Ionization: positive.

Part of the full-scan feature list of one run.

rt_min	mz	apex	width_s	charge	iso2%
17.37	477.423	1.6e1	5	-	-
17.37	731.744	1.4e1	5	-	-
17.37	365.895	1.2e1	4	-	-
17.38	663.481	4.6e1	4	-	-
17.38	445.317	3.1e1	4	-	-
17.38	705.704	2.9e1	8	-	-
17.38	496.479	2.9e1	4	-	-
17.38	705.513	2.4e1	4	-	-
17.38	415.301	2.1e1	7	-	-
17.39	656.605	5.3e1	4	-	-
17.39	665.659	4.9e1	9	-	-
17.39	722.740	3.3e1	4	-	-
17.39	129.988	2.6e1	10	-	-
17.39	766.728	1.7e1	5	-	-
17.39	539.528	4.6e1	11	-	-
17.39	510.499	4.5e1	7	-	-
17.39	443.341	4.1e1	5	-	-
17.39	197.976	1.1e1	5	-	-
17.40	628.576	5.5e1	5	-	-
17.40	631.584	5.2e1	9	-	-
17.40	603.554	5.1e1	8	-	-
17.40	567.565	5.0e1	10	-	-
17.40	669.632	4.1e1	6	-	-
17.40	698.663	3.4e1	5	-	-
17.40	494.462	3.0e1	7	-	-
17.40	505.463	1.8e1	4	-	-
17.41	599.526	4.6e1	4	-	-
17.41	512.506	3.7e1	3	-	-
17.41	573.520	3.4e1	3	-	-
17.41	541.554	3.0e1	12	-	-
17.41	331.208	1.3e1	5	-	-
17.42	537.516	4.6e1	7	-	-
17.42	647.634	4.4e1	3	-	-
17.42	532.488	3.3e1	4	-	-
17.42	570.473	3.0e1	5	-	-
17.42	738.674	2.0e1	4	-	-
17.42	772.619	1.8e1	3	-	-
17.42	105.954	1.4e1	3	-	-
17.42	831.655	1.1e1	5	-	-
17.43	551.525	5.5e1	8	-	-
17.43	533.488	3.1e1	3	-	-
17.43	709.519	3.1e1	4	-	-
17.43	760.775	2.5e1	5	-	-
17.43	619.436	1.9e1	8	-	-
17.43	583.488	1.4e1	3	-	-
17.44	613.537	3.7e1	4	-	-
17.44	558.503	3.4e1	3	-	-
17.44	429.314	3.3e1	4	-	-
17.44	518.478	2.8e1	7	-	-
17.44	479.440	2.1e1	9	-	-
17.45	549.516	4.7e1	17	-	-
17.45	691.662	3.8e1	5	-	-
17.45	466.423	1.6e1	5	-	-
17.45	553.549	4.9e1	16	-	-
17.45	682.648	4.8e1	5	-	-
17.45	586.532	4.2e1	8	-	-
17.45	571.492	4.1e1	25	-	-
17.45	555.553	3.1e1	2	-	-
17.45	406.330	3.0e1	4	-	-
17.45	313.237	2.9e1	9	-	-
17.45	744.702	2.4e1	4	-	-
17.45	424.374	1.6e1	4	-	-
17.46	575.530	5.4e1	6	-	-
17.46	601.539	4.7e1	4	-	-
17.46	696.646	4.6e1	3	-	-
17.46	722.716	3.7e1	3	-	-
17.46	763.541	2.7e1	6	-	-
17.47	587.525	4.7e1	14	-	-
17.47	656.596	4.1e1	4	-	-
17.47	569.574	3.8e1	12	-	-
17.47	659.624	3.7e1	6	-	-
17.47	371.269	2.5e1	5	-	-
17.47	158.964	2.2e1	5	-	-
17.47	695.718	2.0e1	3	-	-
17.47	689.516	1.8e1	4	-	-
17.47	746.755	1.7e1	5	-	-
17.48	628.566	4.8e1	4	-	-
17.48	598.630	2.7e1	4	-	-
17.48	691.717	2.3e1	5	-	-
17.48	493.446	1.8e1	9	-	-
17.48	504.462	1.7e1	6	-	-
17.48	821.565	1.4e1	6	-	-
17.49	565.540	5.3e1	10	-	-
17.49	547.498	4.6e1	6	-	-
17.49	124.089	1.8e1	4	-	-
17.50	613.544	5.4e1	6	-	-
17.50	670.622	5.4e1	16	-	-
17.50	535.491	3.8e1	5	-	-
17.50	532.477	3.6e1	5	-	-
17.50	506.479	3.3e1	3	-	-
17.50	685.447	3.0e1	5	-	-
17.50	521.477	2.7e1	5	-	-
17.50	734.754	2.6e1	5	-	-
17.50	589.548	5.1e1	5	-	-
17.50	526.541	4.1e1	6	-	-
17.50	657.604	3.8e1	11	-	-
17.50	520.476	3.2e1	6	-	-
17.50	518.465	2.5e1	5	-	-
17.50	664.480	2.0e1	5	-	-
17.50	492.452	1.9e1	3	-	-
17.50	694.494	1.9e1	5	-	-
17.50	788.646	1.3e1	5	-	-
17.51	129.993	2.7e1	11	-	-
17.51	261.133	2.2e1	3	-	-
17.51	380.333	1.6e1	10	-	-
17.52	656.613	4.9e1	5	-	-
17.52	573.508	4.6e1	12	-	-
17.52	443.335	3.6e1	10	-	-
17.52	523.500	3.6e1	8	-	-
17.52	708.513	3.1e1	6	-	-
17.52	723.662	2.4e1	4	-	-
17.52	530.463	2.2e1	6	-	-
17.53	565.549	5.6e1	7	-	-
17.53	702.681	5.4e1	5	-	-
17.53	537.524	4.2e1	4	-	-
17.53	535.503	3.9e1	7	-	-
17.53	490.438	2.1e1	7	-	-
17.54	588.551	5.5e1	7	-	-
17.54	601.535	5.0e1	7	-	-
17.54	700.667	4.8e1	4	-	-
17.54	572.509	4.1e1	9	-	-
17.54	508.476	3.6e1	12	-	-
17.54	544.485	2.8e1	4	-	-
17.54	513.416	2.4e1	7	-	-
17.54	713.636	2.4e1	4	-	-
17.54	511.490	2.0e1	6	-	-
17.54	419.330	1.7e1	8	-	-
17.54	557.572	1.6e1	3	-	-
17.55	619.599	5.4e1	4	-	-
17.55	534.505	4.7e1	7	-	-
17.55	570.591	3.3e1	5	-	-
17.55	585.518	3.0e1	4	-	-
17.55	505.453	2.2e1	4	-	-
17.55	559.503	3.5e1	3	-	-
17.55	625.545	2.7e1	4	-	-
17.55	391.296	2.6e1	6	-	-
17.56	567.566	4.8e1	5	-	-
17.56	507.458	2.4e1	4	-	-
17.56	504.442	1.7e1	4	-	-
17.57	688.672	5.5e1	6	-	-
17.57	702.693	5.2e1	6	-	-
17.57	522.496	4.8e1	5	-	-
17.57	647.623	4.7e1	4	-	-
17.57	615.571	4.4e1	3	-	-
17.57	611.630	3.4e1	6	-	-
17.57	510.506	3.3e1	4	-	-
17.57	371.282	2.5e1	5	-	-
17.57	543.472	2.1e1	4	-	-
17.57	393.311	1.5e1	2	-	-
17.58	102.129	5.5e1	10	-	-
17.58	628.571	4.6e1	7	-	-
17.58	357.259	4.4e1	5	-	-
17.58	583.493	2.1e1	5	-	-
17.58	430.326	1.2e1	3	-	-
17.59	670.631	4.5e1	4	-	-
17.59	637.651	4.1e1	5	-	-
17.59	691.675	3.8e1	3	-	-
17.59	145.990	2.6e1	4	-	-
17.59	681.723	1.3e1	5	-	-
17.60	105.955	5.4e1	7	-	-
17.60	445.320	3.9e1	16	-	-
17.60	385.296	3.5e1	7	-	-
17.60	503.434	1.3e1	5	-	-
17.61	509.494	2.6e1	6	-	-
17.61	698.674	2.2e1	6	-	-
17.61	696.663	3.6e1	7	-	-
17.61	532.475	3.2e1	5	-	-
17.61	102.093	2.3e1	9	-	-
17.61	736.761	2.1e1	3	-	-
17.61	451.391	1.3e1	5	-	-
17.62	357.265	4.1e1	10	-	-
17.62	709.517	2.4e1	4	-	-
17.62	528.562	2.0e1	6	-	-
17.63	751.538	4.3e1	7	-	-
17.63	716.715	3.7e1	6	-	-
17.63	135.009	2.3e1	5	-	-
17.63	748.736	2.3e1	5	-	-
17.63	737.547	2.3e1	4	-	-
17.63	498.904	2.2e1	3	-	-
17.63	507.468	2.2e1	4	-	-
17.63	763.762	1.0e1	4	-	-
17.64	430.918	4.4e1	9	-	-
17.64	362.928	3.9e1	7	-	-
17.65	603.561	4.9e1	4	-	-
17.65	751.523	4.2e1	7	-	-
17.65	549.515	4.1e1	5	-	-
17.65	521.492	3.7e1	6	-	-
17.65	525.518	3.1e1	3	-	-
17.65	509.478	2.4e1	5	-	-
17.65	102.087	2.1e1	7	-	-
17.65	575.424	2.1e1	6	-	-
17.65	530.853	1.4e1	5	-	-
17.66	595.585	5.3e1	7	-	-
17.66	750.528	5.1e1	10	-	-
17.66	574.522	4.6e1	4	-	-
17.66	573.504	4.4e1	6	-	-
17.66	511.505	2.6e1	4	-	-
17.66	600.548	4.7e1	6	-	-
17.66	531.460	3.4e1	3	-	-
17.66	469.937	2.9e1	8	-	-
17.66	489.340	2.8e1	6	-	-
17.66	543.460	2.3e1	4	-	-
17.66	760.765	2.0e1	6	-	-
17.66	556.466	2.0e1	3	-	-
17.67	563.529	5.0e1	14	-	-
17.67	611.543	3.6e1	4	-	-
17.67	703.708	2.4e1	3	-	-
17.68	601.543	5.4e1	5	-	-
17.68	598.631	3.7e1	4	-	-
17.68	671.612	3.4e1	3	-	-
17.68	217.105	2.6e1	8	-	-
17.68	452.411	2.2e1	6	-	-
17.68	583.487	2.2e1	4	-	-
17.68	447.345	1.3e1	6	-	-
17.69	510.500	4.4e1	10	-	-
17.69	480.452	2.6e1	9	-	-
17.70	627.556	4.8e1	5	-	-
17.70	637.637	4.8e1	3	-	-
17.70	670.627	4.7e1	4	-	-
17.70	545.476	3.5e1	6	-	-
17.70	541.563	2.4e1	4	-	-
17.70	733.580	2.2e1	5	-	-
17.70	366.323	1.6e1	4	-	-
17.71	661.634	4.8e1	4	-	-
17.71	628.582	4.7e1	8	-	-
17.71	520.476	4.1e1	8	-	-
17.71	508.487	3.6e1	6	-	-
17.71	519.459	3.5e1	7	-	-
17.71	679.712	2.8e1	3	-	-
17.71	679.611	2.7e1	5	-	-
17.72	567.559	5.2e1	8	-	-
17.72	615.569	5.1e1	4	-	-
17.72	522.505	4.6e1	9	-	-
17.72	639.665	3.1e1	6	-	-
17.72	145.988	2.6e1	5	-	-
17.72	694.502	2.4e1	3	-	-
17.72	498.518	2.2e1	4	-	-
17.72	595.483	1.6e1	2	-	-
17.72	659.608	5.0e1	6	-	-
17.72	693.684	4.3e1	6	-	-
17.72	665.665	4.0e1	8	-	-
17.72	545.491	2.8e1	6	-	-
17.72	726.682	2.8e1	7	-	-
17.72	740.694	2.6e1	6	-	-
17.72	371.282	2.3e1	6	-	-
17.72	410.350	1.7e1	4	-	-
17.72	401.943	1.7e1	5	-	-
17.72	463.399	1.5e1	5	-	-
17.73	560.513	5.4e1	7	-	-
17.73	686.650	5.1e1	5	-	-
17.73	702.679	4.9e1	5	-	-
17.73	649.636	4.5e1	4	-	-
17.73	533.481	3.8e1	8	-	-
17.74	553.544	4.6e1	6	-	-
17.74	556.578	3.3e1	12	-	-
17.74	494.464	3.2e1	6	-	-
17.74	516.458	2.3e1	6	-	-
17.75	704.687	5.3e1	5	-	-
17.75	670.613	4.7e1	7	-	-
17.75	535.501	4.5e1	8	-	-
17.75	716.691	4.4e1	4	-	-
17.75	406.332	2.8e1	5	-	-
17.75	509.477	2.7e1	4	-	-
17.75	748.752	2.4e1	5	-	-
17.75	702.536	1.6e1	3	-	-
17.76	629.573	5.4e1	7	-	-
17.76	537.521	5.2e1	9	-	-
17.76	694.692	5.0e1	4	-	-
17.76	547.501	4.7e1	4	-	-
17.76	643.592	4.0e1	6	-	-
17.76	546.504	3.8e1	10	-	-
17.76	699.613	3.0e1	3	-	-
17.76	756.677	2.9e1	4	-	-
17.76	507.475	2.8e1	9	-	-
17.76	685.629	2.7e1	4	-	-
17.76	391.295	2.0e1	4	-	-
17.76	527.521	1.9e1	3	-	-
17.77	575.524	5.5e1	11	-	-
17.77	615.555	5.3e1	4	-	-
17.77	642.582	5.0e1	4	-	-
17.77	534.500	4.5e1	11	-	-
17.77	129.989	4.1e1	14	-	-
17.77	521.477	3.8e1	3	-	-
17.77	496.489	3.3e1	3	-	-
17.77	734.744	2.6e1	3	-	-
17.77	440.377	2.2e1	3	-	-
17.77	569.473	2.2e1	4	-	-
17.77	524.514	5.2e1	6	-	-
17.77	686.665	4.9e1	4	-	-
17.77	599.514	4.9e1	2	-	-
17.78	573.512	4.0e1	4	-	-
17.78	585.510	3.2e1	5	-	-
17.83	158.000	2.9e1	4	-	-
17.83	475.733	2.6e1	4	-	-
17.83	286.894	4.9e1	3	-	-
17.83	108.964	2.9e1	4	-	-
17.84	159.966	5.2e1	3	-	-
17.84	126.964	4.0e1	5	-	-
17.84	434.719	3.3e1	6	-	-
17.84	354.841	2.9e1	5	-	-
17.84	129.955	2.1e1	3	-	-
17.85	124.958	2.7e1	4	-	-
17.85	109.966	2.1e1	4	-	-
17.86	426.770	1.8e1	4	-	-
17.86	692.569	1.0e1	3	-	-
17.87	546.650	1.7e1	3	-	-
17.88	735.508	1.1e1	5	-	-
17.88	448.728	1.6e1	4	-	-
17.88	415.757	1.2e1	4	-	-
17.89	133.931	5.4e1	4	-	-
17.89	214.896	2.5e1	5	-	-
17.89	446.717	2.4e1	3	-	-
17.90	174.960	5.0e1	4	-	-
17.91	201.976	1.8e1	5	-	-
17.92	201.012	5.3e1	4	-	-
17.92	301.898	2.9e1	3	-	-
17.93	102.011	7.1e0	4	-	-
17.94	260.883	3.3e1	4	-	-
17.94	137.988	2.3e1	5	-	-
17.94	217.862	1.8e1	5	-	-
17.94	321.899	1.4e1	4	-	-
17.94	208.420	1.2e1	3	-	-
17.95	304.896	4.4e1	6	-	-
17.95	126.965	3.1e1	4	-	-
17.95	127.967	2.5e1	7	-	-
17.95	230.896	1.9e1	4	-	-
17.95	176.969	1.8e1	5	-	-
17.95	187.964	1.8e1	3	-	-
17.95	268.891	1.0e1	3	-	-
17.95	571.666	7.1e0	5	-	-
17.96	149.955	4.9e1	8	-	-
17.96	144.984	3.0e1	11	-	-
17.96	146.979	2.3e1	4	-	-
17.96	127.457	1.6e1	7	-	-
17.96	435.727	1.5e1	4	-	-
17.97	115.969	3.6e1	6	-	-
17.97	301.901	2.5e1	6	-	-
17.97	109.019	1.7e1	6	-	-
17.97	398.760	1.0e1	4	-	-
17.98	145.932	5.0e1	9	-	-
17.98	143.962	4.2e1	16	-	-
17.98	512.830	3.8e1	9	-	-
17.98	155.992	2.9e1	6	-	-
17.98	494.820	2.8e1	7	-	-
17.98	451.795	2.1e1	3	-	-
17.98	125.472	1.1e1	8	-	-
17.99	275.891	5.3e1	3	-	-
17.99	110.520	5.2e1	14	-	-
17.99	291.869	1.4e1	5	-	-
17.99	158.000	2.0e1	7	-	-
17.99	136.462	1.7e1	7	-	-
17.99	321.896	1.4e1	4	-	-
17.99	229.867	9.1e0	6	-	-
17.99	133.924	7.1e0	8	-	-
18.00	185.987	3.8e1	11	-	-
18.00	180.989	2.2e1	8	-	-
18.00	599.645	7.1e0	10	-	-
18.01	406.793	2.5e1	16	-	-
18.01	146.980	1.9e1	4	-	-
18.01	264.869	7.4e0	5	-	-
18.02	509.715	2.9e1	6	-	-
18.02	318.798	2.7e1	4	-	-
18.03	304.902	4.0e1	3	-	-
18.03	153.959	2.4e1	3	-	-
18.04	131.973	2.5e1	3	-	-
18.04	199.990	1.4e1	6	-	-
18.05	480.721	3.4e1	6	-	-
18.05	127.460	1.5e1	7	-	-
18.05	492.740	1.4e1	4	-	-
18.05	160.969	1.3e1	7	-	-
18.05	525.718	1.4e1	8	-	-
18.06	235.876	9.1e0	4	-	-
18.06	273.906	7.1e0	5	-	-
18.07	112.956	4.4e1	4	-	-
18.07	404.808	9.1e0	3	-	-
18.07	134.479	8.1e0	4	-	-
18.07	112.518	7.1e0	9	-	-
18.08	253.843	1.0e1	6	-	-
18.09	244.871	3.1e1	6	-	-
18.09	156.968	2.8e1	2	-	-
18.09	100.510	2.5e1	4	-	-
18.09	125.966	1.0e1	11	-	-
18.09	274.340	7.1e0	5	-	-
18.10	304.895	3.7e1	4	-	-
18.10	276.896	3.4e1	5	-	-
18.10	131.975	2.1e1	5	-	-
18.10	152.998	1.4e1	5	-	-
18.10	109.025	1.0e1	4	-	-
18.10	185.914	1.0e1	3	-	-
18.10	100.014	7.1e0	14	-	-
18.10	285.890	1.9e1	3	-	-
18.10	217.855	1.7e1	4	-	-
18.11	259.895	5.1e1	4	-	-
18.11	512.821	2.6e1	4	-	-
18.11	140.956	2.4e1	9	-	-
18.11	140.995	1.6e1	6	-	-
18.11	289.885	1.1e1	5	-	-
18.11	136.468	9.1e0	3	-	-
18.12	112.960	3.9e1	12	-	-
18.12	117.934	2.4e1	11	-	-
